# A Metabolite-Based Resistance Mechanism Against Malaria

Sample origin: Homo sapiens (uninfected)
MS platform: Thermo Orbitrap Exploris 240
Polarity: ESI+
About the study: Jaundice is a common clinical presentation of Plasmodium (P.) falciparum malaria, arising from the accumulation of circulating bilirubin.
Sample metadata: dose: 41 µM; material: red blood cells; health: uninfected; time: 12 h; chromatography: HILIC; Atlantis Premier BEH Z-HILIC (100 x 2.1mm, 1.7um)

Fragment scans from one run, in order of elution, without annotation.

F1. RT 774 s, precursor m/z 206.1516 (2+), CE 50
54.382 | 30
58.065 | 51
59.881 | 35
65.309 | 29
68.311 | 27
84.081 | 67
206.152 | 100
367.998 | 28

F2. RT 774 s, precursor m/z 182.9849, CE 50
41.920 | 87
44.004 | 70
47.045 | 79
76.046 | 76
78.048 | 87
78.952 | 71
87.125 | 81
90.108 | 82
94.975 | 100
95.039 | 91
98.984 | 91
113.963 | 79
132.879 | 88
133.849 | 98
169.803 | 92
177.937 | 78

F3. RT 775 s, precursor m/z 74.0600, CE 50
46.065 | 100
74.060 | 7

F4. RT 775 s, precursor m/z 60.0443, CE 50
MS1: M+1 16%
42.034 | 2
43.018 | 34
60.044 | 100

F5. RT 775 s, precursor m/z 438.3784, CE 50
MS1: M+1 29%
106.874 | 74
166.894 | 100
286.065 | 88
425.017 | 72

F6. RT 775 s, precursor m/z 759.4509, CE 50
110.071 | 100
175.596 | 58

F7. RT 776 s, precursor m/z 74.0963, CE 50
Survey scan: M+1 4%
46.065 | 11
74.096 | 100

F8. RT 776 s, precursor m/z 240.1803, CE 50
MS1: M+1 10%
75.324 | 100
123.717 | 91

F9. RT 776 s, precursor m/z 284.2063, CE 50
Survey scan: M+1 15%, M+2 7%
56.337 | 99
63.088 | 82
76.022 | 91
111.333 | 100
119.368 | 87
125.051 | 86
131.211 | 84
165.646 | 98

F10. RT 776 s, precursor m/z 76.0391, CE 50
40.819 | 71
43.760 | 69
53.646 | 75
62.091 | 79
73.728 | 100

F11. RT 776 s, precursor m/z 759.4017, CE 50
84.081 | 76
85.083 | 59
110.071 | 100
338.682 | 53

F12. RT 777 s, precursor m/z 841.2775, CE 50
425.658 | 96
589.602 | 100

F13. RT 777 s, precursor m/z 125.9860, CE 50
44.037 | 21
83.036 | 27
84.960 | 45
108.044 | 100

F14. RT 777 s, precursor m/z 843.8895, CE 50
414.243 | 96
535.238 | 96
581.274 | 88
617.439 | 100

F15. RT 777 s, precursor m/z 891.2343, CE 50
547.850 | 100

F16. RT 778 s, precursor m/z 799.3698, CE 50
84.081 | 46
86.096 | 49
110.071 | 100
129.102 | 45
359.372 | 35
506.279 | 45
759.240 | 36

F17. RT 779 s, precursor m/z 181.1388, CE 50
61.059 | 52
74.078 | 100
121.088 | 19
181.139 | 28

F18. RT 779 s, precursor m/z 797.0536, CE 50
510.243 | 100

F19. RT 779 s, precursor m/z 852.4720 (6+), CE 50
469.853 | 89
553.638 | 100
1299.394 | 94

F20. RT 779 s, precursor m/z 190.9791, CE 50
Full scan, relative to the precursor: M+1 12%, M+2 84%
69.463 | 100
70.176 | 83

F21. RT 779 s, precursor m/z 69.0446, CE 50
41.888 | 13
50.305 | 12
54.095 | 14
69.045 | 100

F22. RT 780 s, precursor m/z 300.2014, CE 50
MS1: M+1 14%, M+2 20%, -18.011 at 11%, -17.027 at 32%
52.123 | 74
60.628 | 70
60.838 | 83
88.016 | 75
89.060 | 100
95.750 | 78
103.793 | 72
120.792 | 75
130.117 | 78

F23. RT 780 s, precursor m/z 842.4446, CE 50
110.072 | 100
236.180 | 34
286.465 | 35
721.737 | 39

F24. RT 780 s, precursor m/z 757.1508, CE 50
84.081 | 61
86.096 | 35
110.072 | 100
129.103 | 41
227.033 | 34
612.316 | 40
641.491 | 39
643.746 | 35
755.368 | 43

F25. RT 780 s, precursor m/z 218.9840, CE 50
49.039 | 62
71.345 | 69
72.459 | 71
80.013 | 62
110.268 | 68
206.705 | 100

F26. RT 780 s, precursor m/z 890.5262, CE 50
767.432 | 100

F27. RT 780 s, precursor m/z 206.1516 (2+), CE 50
55.363 | 25
58.065 | 25
77.872 | 22
84.081 | 22
89.765 | 26
93.102 | 24
108.635 | 24
143.630 | 23
206.153 | 100
245.208 | 24
405.796 | 26

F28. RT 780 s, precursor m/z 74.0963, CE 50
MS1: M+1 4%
46.065 | 11
74.096 | 100

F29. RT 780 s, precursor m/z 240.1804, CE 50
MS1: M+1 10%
51.171 | 75
73.396 | 82
73.853 | 71
143.111 | 86
146.901 | 82
238.004 | 100

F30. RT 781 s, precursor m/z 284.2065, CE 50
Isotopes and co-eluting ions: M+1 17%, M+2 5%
65.361 | 78
67.964 | 89
108.162 | 81
115.409 | 89
134.144 | 100
228.423 | 96

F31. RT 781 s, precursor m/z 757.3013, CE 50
84.081 | 67
86.096 | 37
110.072 | 100
346.314 | 32
391.166 | 36
547.664 | 30
560.774 | 30
578.672 | 31

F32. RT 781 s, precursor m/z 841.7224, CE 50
873.851 | 82
900.495 | 74
2960.566 | 100

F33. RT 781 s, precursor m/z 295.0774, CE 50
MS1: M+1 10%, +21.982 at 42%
58.981 | 89
60.211 | 77
70.419 | 89
78.718 | 85
132.789 | 85
164.356 | 100
210.955 | 76
213.639 | 82

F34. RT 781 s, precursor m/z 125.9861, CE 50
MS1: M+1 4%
49.984 | 28
53.038 | 25
84.960 | 41
108.045 | 100

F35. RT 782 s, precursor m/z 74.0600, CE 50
46.065 | 100
74.060 | 6

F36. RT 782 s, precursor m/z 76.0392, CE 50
50.032 | 91
70.772 | 100

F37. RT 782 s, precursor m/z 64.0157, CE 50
44.979 | 92
47.825 | 94
48.066 | 100

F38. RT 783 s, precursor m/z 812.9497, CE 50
94.130 | 88
102.402 | 83
127.947 | 100
228.433 | 94
694.887 | 91

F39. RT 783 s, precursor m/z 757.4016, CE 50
84.081 | 30
86.096 | 42
110.072 | 100
120.081 | 41
223.108 | 27
390.463 | 26

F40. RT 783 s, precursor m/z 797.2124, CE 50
690.886 | 100

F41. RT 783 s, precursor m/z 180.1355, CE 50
61.059 | 64
73.075 | 100
74.078 | 51
156.819 | 19
180.136 | 23

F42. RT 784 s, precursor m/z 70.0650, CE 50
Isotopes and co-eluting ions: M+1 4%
46.766 | 2
70.065 | 100

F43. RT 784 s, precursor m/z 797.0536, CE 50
732.854 | 100

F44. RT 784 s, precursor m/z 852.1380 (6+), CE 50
407.765 | 78
413.516 | 69
507.466 | 65
786.491 | 69
824.466 | 67
854.489 | 73
1044.792 | 74
1194.686 | 73
1237.555 | 79
1351.640 | 72
1707.362 | 68
1783.855 | 72
1810.095 | 70
2184.578 | 86
3449.241 | 75
3474.529 | 76
3539.333 | 75
3635.940 | 94
4016.089 | 80
4366.533 | 89
4659.742 | 100
4685.244 | 82

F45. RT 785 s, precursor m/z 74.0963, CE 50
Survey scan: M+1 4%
46.065 | 10
74.096 | 100

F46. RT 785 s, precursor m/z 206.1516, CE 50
54.865 | 63
55.605 | 63
61.435 | 58
66.296 | 57
91.008 | 55
99.503 | 60
116.726 | 54
119.727 | 68
139.370 | 59
140.779 | 56
206.152 | 100

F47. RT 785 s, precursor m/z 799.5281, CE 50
84.081 | 100
86.096 | 75
94.112 | 68
110.072 | 94
120.080 | 67
249.750 | 55
771.220 | 69

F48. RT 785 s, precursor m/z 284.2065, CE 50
52.451 | 79
64.100 | 78
81.820 | 74
114.675 | 81
118.944 | 75
126.693 | 77
150.277 | 72
160.491 | 81
203.568 | 77
228.435 | 100
235.436 | 81
248.561 | 91

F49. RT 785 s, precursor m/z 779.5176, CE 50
104.065 | 96
143.873 | 98
172.031 | 93
244.885 | 95
366.935 | 100

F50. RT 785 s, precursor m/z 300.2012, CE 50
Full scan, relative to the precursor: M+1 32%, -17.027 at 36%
81.000 | 100
102.024 | 94
137.996 | 86
217.003 | 86

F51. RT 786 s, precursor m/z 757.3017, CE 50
454.353 | 100

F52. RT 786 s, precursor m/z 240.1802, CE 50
68.883 | 81
74.352 | 91
142.928 | 100

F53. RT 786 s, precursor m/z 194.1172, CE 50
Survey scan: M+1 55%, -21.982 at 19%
53.997 | 7
58.065 | 26
107.049 | 19
135.044 | 100
194.117 | 53

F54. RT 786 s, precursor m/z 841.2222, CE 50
436.155 | 99
725.973 | 100

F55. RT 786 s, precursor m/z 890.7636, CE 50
758.220 | 74
767.454 | 100

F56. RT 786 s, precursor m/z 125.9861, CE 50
73.050 | 25
84.960 | 29
108.045 | 100

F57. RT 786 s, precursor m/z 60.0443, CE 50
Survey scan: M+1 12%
42.034 | 2
42.064 | 1
43.018 | 37
60.044 | 100

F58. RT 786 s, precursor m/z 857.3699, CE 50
110.071 | 100
147.925 | 62
758.388 | 66
800.186 | 77

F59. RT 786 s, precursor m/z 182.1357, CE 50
49.947 | 57
53.708 | 47
56.145 | 49
57.105 | 47
62.601 | 44
74.078 | 74
139.123 | 100
180.442 | 46

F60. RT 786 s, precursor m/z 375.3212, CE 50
79.953 | 42
100.076 | 100
110.060 | 52
117.103 | 65
261.003 | 47
339.171 | 49

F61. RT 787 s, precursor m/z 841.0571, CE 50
654.363 | 100

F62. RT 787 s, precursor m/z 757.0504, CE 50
84.081 | 47
86.096 | 45
110.071 | 100
120.081 | 36
129.102 | 51
164.084 | 26
361.179 | 28
381.705 | 27
435.957 | 30

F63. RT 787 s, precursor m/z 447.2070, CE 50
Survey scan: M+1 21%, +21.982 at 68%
50.841 | 90
67.972 | 100
68.550 | 82
94.563 | 93
132.643 | 89
183.794 | 87
228.419 | 92
444.172 | 99
